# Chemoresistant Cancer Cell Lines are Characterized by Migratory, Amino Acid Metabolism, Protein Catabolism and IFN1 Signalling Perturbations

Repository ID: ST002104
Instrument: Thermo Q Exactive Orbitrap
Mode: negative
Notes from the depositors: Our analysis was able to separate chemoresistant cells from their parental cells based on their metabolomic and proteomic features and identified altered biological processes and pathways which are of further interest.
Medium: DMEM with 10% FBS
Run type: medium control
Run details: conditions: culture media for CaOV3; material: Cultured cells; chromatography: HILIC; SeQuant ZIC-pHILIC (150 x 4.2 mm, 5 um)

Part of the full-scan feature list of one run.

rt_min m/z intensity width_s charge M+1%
14.22 310.1135 1.3e7 7 1 14
14.22 214.8322 8.5e6 13 - -
14.22 212.8343 7.3e6 12 - -
14.22 401.6629 2.3e6 9 - -
14.24 310.7326 8.3e6 11 - -
14.24 316.7258 5.4e6 11 - -
14.24 195.0506 4.3e6 12 1 9
14.24 216.8299 3.4e6 13 - -
14.24 165.0400 3.0e6 12 1 6
14.25 221.8001 2.3e7 15 - -
14.25 127.8970 2.6e6 22 - -
14.27 227.7931 5.2e6 15 - -
14.28 223.7978 3.6e7 16 1 1
14.28 123.9017 1.7e7 26 1 1
14.30 89.0242 1.2e7 7 - -
14.30 94.9804 2.1e6 31 - -
14.34 101.0241 5.5e6 7 - -
14.36 89.0242 1.5e7 4 - -
14.39 359.1188 1.4e7 18 1 15
14.39 143.0347 4.5e6 19 1 11
14.39 180.0591 3.0e6 18 1 20
14.39 131.0348 2.2e6 18 - -
14.42 161.0452 9.5e6 21 1 8
14.42 113.0242 7.6e6 21 1 6
14.44 179.0557 3.8e7 19 - -
14.44 119.0347 7.9e6 18 1 5
14.45 89.0242 1.6e7 7 - -
14.45 101.0241 6.0e6 14 1 7
14.45 215.0666 2.3e6 7 - -
14.47 154.0619 1.2e7 20 1 7
14.51 266.0874 2.4e6 14 1 11
14.56 118.0507 9.6e6 13 - -
14.56 157.0363 6.0e6 15 1 6
14.57 193.0132 2.0e6 15 - -
14.59 136.8625 6.8e7 74 - -
14.60 134.8651 1.9e8 74 - -
14.60 138.8598 8.6e6 74 - -
14.63 173.8288 3.3e6 17 - -
14.65 197.8076 4.4e7 5 - -
14.65 195.8106 3.4e7 4 - -
14.65 199.8047 1.9e7 5 - -
14.65 160.8417 1.3e7 4 - -
14.65 162.8388 1.1e7 5 - -
14.68 195.0506 1.2e7 14 1 8
14.75 215.0662 2.1e6 13 - -
14.83 89.0242 1.5e7 25 - -
14.86 215.0724 2.3e6 5 - -
14.86 214.9982 2.2e6 22 - -
14.91 96.9695 7.4e7 31 - -
14.94 215.0156 5.0e6 31 - -
14.95 395.0951 3.3e6 44 1 15
14.97 215.0323 7.8e8 41 1 7
14.97 325.1247 1.7e7 14 1 13
14.98 127.0510 6.0e6 14 - -
14.98 183.0352 5.3e6 15 - -
15.00 215.0044 3.2e6 14 - -
15.00 203.0203 2.4e6 20 - -
15.01 145.0615 1.9e8 15 1 6
15.01 169.8338 2.3e7 15 - -
15.01 167.8364 1.7e7 15 - -
15.01 171.8311 1.2e7 16 - -
15.01 173.8297 3.4e6 31 - -
15.01 489.3022 2.0e6 42 - -
15.01 713.4721 2.0e6 41 - -
15.03 181.0382 1.5e7 16 1 7
15.04 146.0456 6.6e7 13 1 6
15.04 326.1086 3.0e6 14 - -
15.06 487.3045 5.8e6 46 - -
15.06 152.0594 4.1e6 12 - -
15.07 132.8676 1.5e8 74 - -
15.07 215.0606 2.3e6 25 - -
15.10 197.8076 9.4e6 4 - -
15.10 195.8106 8.1e6 6 - -
15.10 162.8388 7.5e6 5 - -
15.10 160.8417 6.9e6 6 - -
15.10 199.8047 4.4e6 6 - -
15.15 258.9818 2.7e6 16 - -
15.16 260.9796 3.5e6 15 - -
15.29 170.8329 4.1e7 28 - -
15.29 274.1039 3.4e6 11 1 12
15.30 172.8303 3.0e7 26 - -
15.30 174.8280 1.4e7 27 - -
15.30 176.8254 3.6e6 26 - -
15.30 156.0431 2.8e6 14 - -
15.32 287.0493 3.1e6 6 1 10
15.32 115.0034 2.9e6 10 - -
15.32 189.9885 2.7e6 10 - -
15.32 178.8150 2.3e6 15 - -
15.33 132.0300 1.3e8 10 1 4
15.33 168.8359 2.6e7 29 - -
15.33 137.0403 7.2e6 9 - -
15.35 88.0401 2.3e6 10 - -
15.38 131.0460 2.4e7 8 1 6
15.38 167.0226 2.8e6 9 - -
15.38 113.0354 2.3e6 9 - -
15.42 197.8077 4.2e6 4 - -
15.42 195.8107 3.2e6 4 - -
15.42 199.8047 2.0e6 5 - -
15.44 174.0455 2.1e6 5 - -
15.45 237.1258 2.0e6 47 - -
15.47 162.8388 5.1e6 4 - -
15.47 160.8417 4.8e6 4 - -
15.47 223.7979 2.1e6 7 - -
15.47 248.9788 2.0e6 12 - -
15.48 195.9757 3.9e6 12 - -
15.48 140.9756 3.8e6 10 - -
15.48 142.9726 3.5e6 11 - -
15.48 193.9787 3.0e6 10 - -
15.48 301.9821 2.3e6 11 - -
15.48 197.9727 2.0e6 11 - -
15.54 162.8388 2.6e6 4 - -
15.54 160.8417 2.5e6 4 - -
15.54 197.8076 2.1e6 4 - -
15.59 125.0008 9.2e6 22 1 3
15.61 145.0503 1.5e8 24 1 7
15.61 96.9695 8.1e7 45 - -
15.61 128.0351 1.3e7 24 1 7
15.61 129.0555 6.8e6 52 - -
15.61 112.9854 6.5e6 22 - -
15.62 98.9666 3.4e7 73 1 2
15.62 132.0300 4.4e6 5 - -
15.62 92.9277 2.9e6 32 - -
15.62 94.9248 2.5e6 32 - -
15.64 170.8329 5.0e7 5 - -
15.64 172.8303 3.9e7 5 1 6
15.64 168.8360 3.2e7 5 - -
15.64 215.0325 8.1e6 5 1 5
15.64 176.8253 4.1e6 5 - -
15.64 124.0071 2.9e6 8 - -
15.64 175.0469 2.1e6 4 - -
15.65 216.7802 1.2e7 5 1 6
15.65 214.7828 1.2e7 6 - -
15.65 169.8338 8.6e6 5 - -
15.65 167.8364 6.2e6 5 - -
15.65 212.7854 5.0e6 6 - -
15.65 171.8313 4.7e6 5 - -
15.65 260.7300 2.1e6 6 - -
15.65 258.7323 2.0e6 5 - -
15.67 89.0242 6.1e7 27 1 3
15.68 178.8149 4.6e7 17 - -
15.68 176.8170 2.6e7 17 - -
15.68 180.8126 2.4e7 17 - -
15.68 222.7644 9.0e6 13 - -
15.68 224.7625 7.0e6 12 - -
15.68 182.8102 3.8e6 17 - -
15.68 220.7664 3.7e6 12 - -
15.68 104.0350 2.8e6 6 - -
15.68 283.2638 2.1e6 53 1 23
15.70 117.0191 1.5e7 10 1 5
15.70 201.1493 1.3e7 51 - -
15.71 174.0880 2.8e6 12 - -
15.71 197.8077 2.6e6 7 - -
15.71 142.9169 2.2e6 10 - -
15.71 195.8107 2.0e6 7 - -
15.73 140.9190 2.4e6 11 - -
15.74 239.8988 3.6e6 9 1 12
15.74 147.0296 3.2e6 12 1 8
15.76 255.2326 5.3e6 78 1 19
15.76 237.9018 2.8e6 9 - -
15.80 267.7475 3.2e6 15 - -
15.82 104.0351 2.0e7 11 1 4
15.83 269.7454 2.4e6 14 - -
15.83 284.0983 2.0e6 11 1 10
15.86 231.0594 3.1e6 12 1 8
15.91 276.7131 6.3e6 20 - -
15.91 278.7108 6.0e6 21 - -
15.91 116.0714 2.9e6 299 - -
15.91 274.7154 2.6e6 20 - -
15.91 280.7086 2.6e6 23 - -
15.97 100.9853 2.4e6 84 - -
15.99 214.8323 7.2e6 92 - -
15.99 316.7259 3.9e6 74 - -
15.99 487.3047 3.9e6 31 1 30
16.00 223.7979 3.2e7 120 - -
16.00 225.7955 1.8e7 113 - -
16.12 94.9804 3.9e6 27 - -
16.14 310.7327 6.3e6 73 - -
16.20 312.7306 1.2e7 87 1 3
16.20 212.8343 6.6e6 78 - -
16.28 401.0685 3.1e6 14 1 14
16.29 314.7284 9.7e6 82 - -
16.29 130.0871 6.1e6 325 - -
16.29 194.9461 4.0e6 19 - -
16.29 216.8300 2.9e6 92 - -
16.31 94.9803 2.9e6 6 - -
16.32 239.0162 3.9e7 15 1 7
16.32 96.9694 2.0e7 10 - -
16.32 221.8002 2.0e7 119 1 2
16.32 123.9018 1.7e7 96 - -
16.32 125.8995 1.1e7 95 1 1
16.32 336.9929 5.8e6 14 - -
16.32 227.7932 4.4e6 88 - -
16.38 96.9694 1.7e7 8 - -
16.52 96.9694 1.2e7 10 - -
16.64 133.0140 2.9e7 13 1 5
16.64 115.0034 2.0e6 15 1 5
16.70 94.9804 2.8e6 21 - -
16.73 232.7634 5.2e7 170 - -
16.73 234.7610 3.8e7 170 - -
16.73 230.7659 2.8e7 170 - -
